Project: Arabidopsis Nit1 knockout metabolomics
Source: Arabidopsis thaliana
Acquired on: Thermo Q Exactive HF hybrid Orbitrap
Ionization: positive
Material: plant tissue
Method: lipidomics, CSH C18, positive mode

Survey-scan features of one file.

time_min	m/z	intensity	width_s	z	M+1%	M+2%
0.45	176.071	6.3e5	2	-	-	-
0.45	557.272	6.2e5	2	-	-	-
0.45	575.284	6.0e5	1	-	-	-
0.45	174.095	6.0e5	3	-	-	-
0.45	366.212	6.0e5	2	-	-	-
0.45	271.165	5.9e5	1	-	-	-
0.45	227.164	5.9e5	2	-	-	-
0.45	147.055	5.8e5	2	-	-	-
0.45	151.075	5.6e5	2	-	-	-
0.45	393.189	5.6e5	2	-	-	-
0.45	225.112	5.4e5	2	-	-	-
0.45	230.139	5.3e5	2	-	-	-
0.45	211.144	5.2e5	2	-	-	-
0.45	317.150	5.1e5	2	-	-	-
0.45	338.124	5.1e5	1	-	-	-
0.45	351.155	5.0e5	2	1	34	-
0.45	285.110	5.0e5	2	-	-	-
0.45	298.186	4.9e5	2	-	-	-
0.45	361.197	4.9e5	2	-	-	-
0.45	157.084	4.8e5	2	-	-	-
0.45	147.044	4.8e5	2	-	-	-
0.45	210.062	4.8e5	2	-	-	-
0.45	266.150	4.8e5	2	-	-	-
0.46	464.213	3.3e6	2	1	21	-
0.46	133.076	3.0e6	2	-	-	-
0.46	409.183	3.0e6	2	1	25	-
0.46	427.137	2.2e6	2	1	19	-
0.46	432.259	2.1e6	2	1	26	-
0.46	172.133	2.1e6	2	-	-	-
0.46	270.218	1.7e6	2	-	-	-
0.46	538.133	1.5e6	2	1	27	-
0.46	373.116	1.5e6	2	-	-	-
0.46	231.100	1.4e6	2	-	-	-
0.46	543.315	1.4e6	2	-	-	-
0.46	235.181	1.4e6	2	-	-	-
0.46	595.250	1.2e6	2	-	-	-
0.46	191.082	1.2e6	3	-	-	-
0.46	323.258	1.1e6	3	-	-	-
0.46	195.062	9.9e5	2	-	-	-
0.46	418.207	8.7e5	2	-	-	-
0.46	227.212	8.4e5	2	-	-	-
0.46	182.081	8.3e5	2	-	-	-
0.46	210.170	8.2e5	1	-	-	-
0.46	309.121	7.8e5	1	-	-	-
0.46	240.082	7.4e5	2	-	-	-
0.46	183.102	7.4e5	2	-	-	-
0.46	631.276	6.7e5	3	-	-	-
0.46	525.364	6.5e5	1	-	-	-
0.46	573.270	6.4e5	2	-	-	-
0.46	198.149	6.1e5	4	-	-	-
0.46	813.258	5.9e5	1	-	-	-
0.46	238.201	5.7e5	1	-	-	-
0.46	305.248	5.7e5	1	-	-	-
0.46	161.132	5.4e5	3	-	-	-
0.46	151.112	5.0e5	3	-	-	-
0.46	165.127	5.0e5	2	-	-	-
0.46	374.064	3.1e6	2	1	16	-
0.46	336.108	2.8e6	2	1	13	-
0.46	186.149	1.0e6	2	-	-	-
0.46	166.016	8.1e5	2	-	-	-
0.46	545.330	7.1e5	2	-	-	-
0.46	353.135	7.0e5	2	-	-	-
0.46	247.167	4.8e5	172	-	-	-
0.47	179.035	4.6e6	2	-	-	-
0.47	355.064	3.0e6	2	-	-	-
0.47	258.134	2.5e6	2	-	-	-
0.47	200.128	1.6e6	2	-	-	-
0.47	279.063	1.5e6	2	-	-	-
0.47	381.166	1.1e6	2	-	-	-
0.47	286.165	1.1e6	1	-	-	-
0.47	144.048	1.1e6	2	-	-	-
0.47	200.018	8.4e5	2	-	-	-
0.47	216.160	8.2e5	2	-	-	-
0.47	182.027	7.7e5	2	-	-	-
0.47	247.184	6.0e5	2	-	-	-
0.47	167.107	5.7e5	4	-	-	-
0.48	149.117	3.3e6	2	-	-	-
0.48	159.065	2.3e6	2	-	-	-
0.48	257.042	1.5e6	2	-	-	-
0.48	212.092	1.2e6	2	-	-	-
0.48	235.073	1.1e6	2	-	-	-
0.48	199.144	6.9e5	2	-	-	-
0.48	144.982	5.3e5	7	-	-	-
0.48	242.175	4.4e6	2	1	14	-
0.48	237.109	3.6e6	2	-	-	-
0.48	217.107	3.2e6	2	-	-	-
0.48	128.053	2.6e6	2	-	-	-
0.48	212.165	2.4e6	2	-	-	-
0.48	230.175	2.3e6	2	-	-	-
0.48	239.128	1.7e6	2	-	-	-
0.48	179.107	1.5e6	2	-	-	-
0.48	251.185	1.4e6	2	-	-	-
0.48	284.186	1.2e6	2	-	-	-
0.48	277.084	1.1e6	2	-	-	-
0.48	423.203	9.0e5	2	-	-	-
0.48	256.155	8.9e5	2	-	-	-
0.48	234.134	8.0e5	2	-	-	-
0.48	230.007	7.6e5	2	-	-	-
0.48	193.050	7.5e5	2	-	-	-
0.48	275.233	7.3e5	2	-	-	-
0.48	447.177	6.3e5	2	-	-	-
0.48	420.223	5.9e5	2	-	-	-
0.48	545.309	5.1e5	2	-	-	-
0.48	214.144	5.1e5	2	-	-	-
0.49	209.201	3.3e6	2	-	-	-
0.49	200.165	1.9e6	3	-	-	-
0.49	261.254	9.5e5	2	-	-	-
0.49	149.060	5.5e5	1	-	-	-
0.50	168.102	9.8e5	2	-	-	-
0.50	254.152	7.6e5	2	-	-	-
0.50	207.159	2.6e6	2	1	13	-
0.50	282.147	2.6e6	2	1	12	-
0.50	266.173	1.8e6	1	-	-	-
0.50	181.122	1.1e6	3	1	14	-
0.50	183.078	7.1e5	2	-	-	-
0.50	251.125	6.1e5	2	-	-	-
0.50	224.186	5.0e5	2	-	-	-
0.51	163.133	3.0e6	3	1	9	-
0.51	214.180	9.4e5	3	1	16	-
0.51	154.123	6.8e5	2	-	-	-
0.51	246.170	5.8e5	3	-	-	-
0.51	211.133	5.2e5	4	-	-	-
0.52	227.128	1.4e6	2	-	-	-
0.52	215.139	7.4e5	2	-	-	-
0.52	195.102	4.9e5	2	-	-	-
0.52	237.149	4.8e5	3	-	-	-
0.53	230.212	2.1e6	2	1	13	-
0.53	243.207	6.1e5	2	-	-	-
0.53	257.129	5.0e5	2	-	-	-
0.53	158.097	3.8e6	2	1	15	-
0.53	265.141	1.9e6	2	-	-	-
0.53	307.188	5.5e5	2	-	-	-
0.54	225.196	1.8e6	2	1	15	-
0.55	256.170	2.0e6	2	1	18	-
0.55	665.406	1.6e6	3	1	43	8
0.55	258.207	5.8e5	2	-	-	-
0.55	308.207	4.8e5	3	-	-	-
0.56	273.254	4.6e6	3	1	16	-
0.56	266.152	2.5e6	3	1	14	8
0.56	292.264	1.1e6	2	1	27	-
0.56	211.170	8.9e5	3	1	15	-
0.56	250.178	2.9e6	3	1	15	-
0.56	187.126	1.8e6	2	1	9	-
0.56	173.165	8.5e5	2	-	-	-
0.56	193.159	8.3e5	3	1	15	-
0.56	175.148	5.1e5	3	-	-	-
0.57	149.024	2.8e6	24	-	-	-
0.58	321.203	1.9e6	2	1	14	8
0.58	256.080	1.7e6	2	-	-	-
0.58	272.054	1.3e6	2	-	-	-
0.58	170.100	8.6e5	2	-	-	-
0.58	281.152	7.0e5	2	-	-	-
0.58	335.219	5.1e5	1	-	-	-
0.59	244.191	5.3e5	2	-	-	-
0.59	291.196	1.4e6	4	1	25	-
0.59	272.222	9.8e5	3	1	15	-
0.59	366.199	8.2e5	2	-	-	-
0.59	237.069	7.5e5	2	-	-	-
0.60	181.122	1.4e6	2	1	12	-
0.60	228.232	5.6e5	2	-	-	-
0.61	130.159	2.9e6	6	-	-	-
0.61	192.138	7.4e5	2	-	-	-
0.61	255.159	6.7e5	2	-	-	-
0.61	272.186	4.8e5	2	-	-	-
0.62	229.069	6.5e5	2	1	20	-
0.62	343.296	9.0e5	2	1	19	-
0.63	415.212	1.0e6	2	1	32	-
0.63	460.270	9.7e5	2	1	27	-
0.63	432.238	5.0e5	2	-	-	-
0.65	340.249	2.8e6	2	1	20	-
0.65	275.201	2.8e6	2	-	-	-
0.65	257.190	1.3e6	2	1	25	-
0.65	368.280	1.2e6	2	1	27	-
0.65	327.008	7.9e5	2	-	-	-
0.65	329.005	7.5e5	2	-	-	-
0.65	158.154	6.1e5	2	-	-	-
0.65	345.204	5.0e5	2	-	-	-
0.65	263.082	5.0e5	2	-	-	-
0.65	1049.076	4.1e6	2	2	113	-
0.65	1048.825	2.0e6	2	-	-	-
0.66	1049.828	3.2e6	2	1	5	-
0.67	141.001	3.0e6	7	1	7	4
0.67	1052.579	5.4e5	3	2	109	-
0.67	1052.830	5.3e5	3	2	67	-
0.69	271.170	1.9e6	2	1	17	-
0.69	271.144	1.4e6	2	-	-	-
0.69	502.317	6.0e5	2	-	-	-
0.69	453.168	1.2e6	2	1	29	-
0.69	437.194	9.6e5	2	-	-	-
0.69	172.170	5.9e5	2	-	-	-
0.71	256.227	6.1e5	3	1	17	-
0.72	363.262	1.5e6	1	1	21	-
0.72	428.385	9.8e5	2	-	-	-
0.73	131.129	2.3e6	3	-	-	-
0.73	343.227	7.7e5	3	1	26	-
0.73	420.275	5.4e5	2	1	28	-
0.75	460.270	2.7e6	2	1	29	5
0.75	214.252	1.6e6	1	1	18	-
0.75	509.273	1.1e6	2	-	-	-
0.75	372.275	7.5e5	1	-	-	-
0.75	277.180	5.1e5	1	-	-	-
0.75	518.325	4.9e6	1	1	30	-
0.75	181.122	1.0e6	2	1	12	-
0.75	376.306	9.1e5	1	-	-	-
0.75	301.216	7.3e5	1	-	-	-
0.75	1052.822	5.5e5	2	-	-	-
0.75	451.285	4.9e5	2	-	-	-
0.76	350.255	8.3e5	4	1	20	22
0.83	141.001	2.9e6	59	-	-	-
0.84	163.133	1.3e6	12	-	-	-
0.88	279.102	8.4e5	3	1	19	-
0.88	221.117	6.1e5	4	1	13	-
0.90	599.410	1.1e6	4	1	43	12
0.90	518.325	8.2e5	7	1	33	4
0.90	244.228	5.0e5	5	1	20	-
0.96	327.232	8.6e5	4	1	28	-
0.98	316.227	5.0e5	3	1	19	-
0.98	131.129	1.4e6	8	-	-	-
0.98	304.300	7.8e5	3	1	24	-
0.99	200.201	6.1e5	4	1	14	-
1.00	294.207	1.1e6	3	1	21	-
1.01	268.264	3.8e6	4	1	18	-
1.01	149.023	3.6e6	7	-	-	-
1.01	267.186	2.1e6	7	-	-	-
1.01	294.264	5.0e5	3	1	18	-
1.02	480.353	1.2e6	3	1	25	-
1.03	422.374	9.7e5	4	1	24	-
1.05	267.173	7.3e5	3	1	18	-
1.05	367.246	5.7e5	3	1	19	-
1.06	520.340	1.5e6	3	1	32	6
1.07	163.133	1.4e6	17	-	-	-
1.08	383.258	9.8e5	3	1	26	-
1.09	364.270	5.5e5	2	1	19	-
1.09	131.129	1.0e6	8	-	-	-
1.10	271.227	6.6e5	8	-	-	-
1.10	286.238	6.3e5	2	1	16	-
1.12	599.410	2.6e6	6	1	44	-
1.12	335.126	2.4e6	2	1	22	-
1.12	351.100	6.4e5	3	1	22	-
1.13	318.301	1.9e6	3	1	17	-
1.13	340.283	5.8e5	4	1	16	-
1.15	268.194	2.4e6	3	-	-	-
1.15	520.340	2.2e6	3	1	25	5
1.15	184.100	8.5e5	3	1	12	-
1.16	466.293	1.1e6	3	1	23	-
1.19	397.293	1.1e6	6	1	20	-
1.19	357.300	5.3e5	5	1	23	-
1.20	399.251	3.7e6	3	1	20	3
1.20	366.264	7.5e5	4	1	23	-
1.21	409.274	2.8e6	3	1	28	5
1.21	317.115	1.2e6	3	1	20	7
1.21	579.293	5.6e5	2	1	47	-
1.23	674.440	1.8e6	3	1	44	11
1.23	247.227	3.0e6	3	1	15	-
1.23	264.254	1.4e6	3	1	14	-
1.23	131.129	8.5e5	9	-	-	-
1.23	308.280	8.2e5	3	1	22	-
1.23	292.285	5.9e5	3	1	25	-
1.26	418.353	4.2e6	3	1	25	3
1.26	488.275	2.9e6	3	1	25	4
1.26	390.322	2.2e6	4	1	27	5
1.26	355.285	2.1e6	4	1	24	-
1.26	373.295	1.8e6	3	1	18	-
1.26	510.257	1.4e6	3	1	21	-
1.26	411.251	6.7e5	3	1	25	-
1.27	163.133	1.3e6	2	-	-	-
1.30	163.133	1.3e6	2	-	-	-
1.32	1045.327	3.1e6	5	2	66	-
1.32	1045.077	2.5e6	5	2	121	-
1.32	502.317	1.2e6	3	1	32	8
1.32	1044.827	1.1e6	5	-	-	-
1.32	530.348	8.3e5	3	1	35	9
1.32	485.290	6.4e5	3	1	31	-
1.33	690.435	7.0e5	3	1	45	-
1.33	260.238	6.1e5	2	1	20	-
1.34	1048.580	5.0e5	3	2	98	-
1.34	1048.831	4.9e5	4	2	97	-
1.37	131.129	5.4e5	10	-	-	-
1.38	149.023	3.3e6	6	-	-	-
1.38	496.340	2.4e6	3	1	28	5
1.39	163.133	1.3e6	4	-	-	-
1.40	149.024	3.6e6	4	-	-	-
1.41	409.274	1.5e6	4	1	30	-
1.41	395.277	2.8e6	3	1	25	3
1.41	390.322	1.3e6	3	1	20	-
1.41	418.353	1.0e6	3	1	25	-
1.41	454.293	5.0e5	3	1	29	-
1.41	355.285	5.0e5	3	1	27	-
1.41	784.477	4.8e5	3	1	40	-
1.46	332.331	1.7e6	3	1	27	-
1.48	349.253	5.4e5	3	-	-	-
1.49	367.264	2.2e6	3	1	27	3
1.49	305.248	9.3e5	7	-	-	-
1.50	149.024	4.1e6	4	-	-	-
1.50	300.290	8.0e5	3	1	23	-
1.50	247.210	4.9e5	3	-	-	-
1.52	228.232	8.6e5	3	1	17	-
1.52	375.322	4.9e5	3	1	19	-
1.53	261.243	6.4e5	3	1	14	-
1.55	149.024	3.4e6	3	-	-	-
1.55	293.248	1.2e6	3	1	19	-
1.56	510.356	3.6e6	3	1	26	5
1.56	634.453	4.9e5	4	1	48	-
1.57	676.456	2.4e6	3	1	39	-
1.57	590.427	6.9e5	3	1	31	-
1.58	546.401	7.9e5	3	1	38	-
1.59	583.415	2.1e6	5	1	45	10
1.59	370.295	1.1e6	3	1	25	-
1.59	414.322	9.0e5	3	1	27	-
1.59	502.374	8.9e5	3	1	29	3
1.60	375.251	1.5e6	3	1	26	-
1.60	242.284	8.5e5	3	1	16	-
1.60	458.348	8.3e5	3	1	25	-
1.60	299.258	9.8e5	4	1	18	-
1.60	784.477	7.8e5	2	1	49	11
1.60	344.316	6.0e5	4	1	27	-
1.64	702.471	2.8e6	4	1	42	9
1.64	375.322	9.9e5	3	1	23	-
1.64	172.133	5.7e5	3	-	-	-
1.65	654.435	4.9e5	3	1	31	-
1.67	149.023	3.8e6	3	-	-	-
1.67	375.268	2.1e6	2	1	28	3
1.67	427.267	1.7e6	7	1	22	4
1.67	422.311	1.0e6	7	1	25	-
1.67	314.269	6.0e5	2	-	-	-
1.67	450.343	4.9e5	6	1	26	-
1.67	393.279	4.3e6	3	1	28	4
1.67	341.284	5.9e5	2	1	32	-
1.67	670.430	5.2e5	3	1	41	-
1.68	370.295	2.4e6	3	1	22	3
1.68	353.269	1.5e6	3	1	22	-
1.68	391.225	7.4e5	3	1	22	-
1.68	398.327	5.0e5	3	1	25	-
1.70	692.451	1.3e6	3	1	35	10
1.71	660.424	2.8e6	3	1	40	8
1.71	682.406	6.7e5	3	1	38	12
1.71	127.586	7.0e5	3	-	-	-
1.71	548.312	5.6e5	2	1	29	-
1.71	600.326	5.2e5	3	1	32	-
1.71	127.589	5.0e5	2	-	-	-
1.72	590.297	7.0e5	4	1	26	28
1.75	163.133	1.5e6	21	-	-	-
1.75	530.349	5.1e5	3	1	37	-
1.75	174.128	4.4e6	2	1	13	-
1.75	325.235	4.9e5	2	1	20	-
1.76	149.023	4.1e6	6	-	-	-
1.76	718.467	1.1e6	4	1	45	-
1.79	786.492	5.2e5	3	1	54	-
1.80	149.024	4.7e6	5	-	-	-
1.80	674.440	4.8e5	7	1	42	11
1.81	427.267	1.2e6	3	1	23	-
1.81	422.312	7.5e5	3	1	24	-
1.84	401.284	8.1e5	3	1	33	-
1.84	676.419	8.1e5	3	1	40	10
1.86	375.269	5.2e5	4	1	32	-
1.86	700.456	5.0e5	6	1	32	-
1.87	812.508	9.3e5	3	1	50	12
1.89	523.246	1.6e6	3	1	34	9
1.89	163.133	1.5e6	12	-	-	-
1.89	529.328	1.1e6	3	-	-	-
1.89	337.201	9.6e5	3	1	23	-
1.89	435.290	9.5e5	4	1	34	-
1.89	572.395	8.3e5	3	-	-	-
1.89	666.435	8.0e5	3	1	34	-
1.89	336.311	6.3e5	3	1	20	-
1.89	573.394	5.7e5	2	1	25	-
1.89	380.337	5.1e5	3	1	20	-
1.91	280.264	4.8e5	3	1	21	-
1.94	770.461	9.0e5	3	1	43	-
1.96	579.366	1.8e6	3	1	37	7
1.96	574.411	1.4e6	3	1	44	8
1.96	602.444	1.1e6	3	1	43	10
1.99	507.272	1.5e6	3	-	-	-
1.99	485.290	1.3e6	3	1	31	7
2.00	285.222	6.2e5	4	1	18	-
2.00	786.493	6.3e5	3	1	54	17
2.04	377.267	9.6e5	2	1	23	-
2.04	639.404	5.5e5	5	1	37	-
2.04	259.206	2.6e6	3	1	18	-
2.04	756.445	5.7e5	3	1	53	-
2.05	163.133	1.5e6	8	-	-	-
2.07	704.487	3.8e6	4	1	38	10
2.08	530.348	9.8e5	3	1	33	8
2.08	507.272	8.6e5	4	1	36	-
2.08	502.317	5.3e5	3	1	29	-
2.08	485.290	5.0e5	4	1	42	-
2.10	479.352	9.0e5	2	1	34	-
2.10	537.356	8.9e5	2	1	36	-
2.11	623.408	3.6e6	7	1	41	10
2.11	255.232	1.1e6	2	1	18	-
2.12	524.372	6.5e5	3	1	30	-
2.14	360.363	7.3e5	2	1	30	-
2.15	372.311	1.4e6	3	1	26	-
2.15	355.285	6.0e5	3	1	33	-
2.16	706.404	7.9e5	3	1	41	-
2.17	662.440	5.1e6	3	1	38	9
2.17	684.422	1.3e6	3	1	40	9
2.17	565.405	2.8e6	3	1	42	10
2.18	141.001	3.2e6	35	-	-	-
2.18	181.122	1.3e6	4	1	13	-
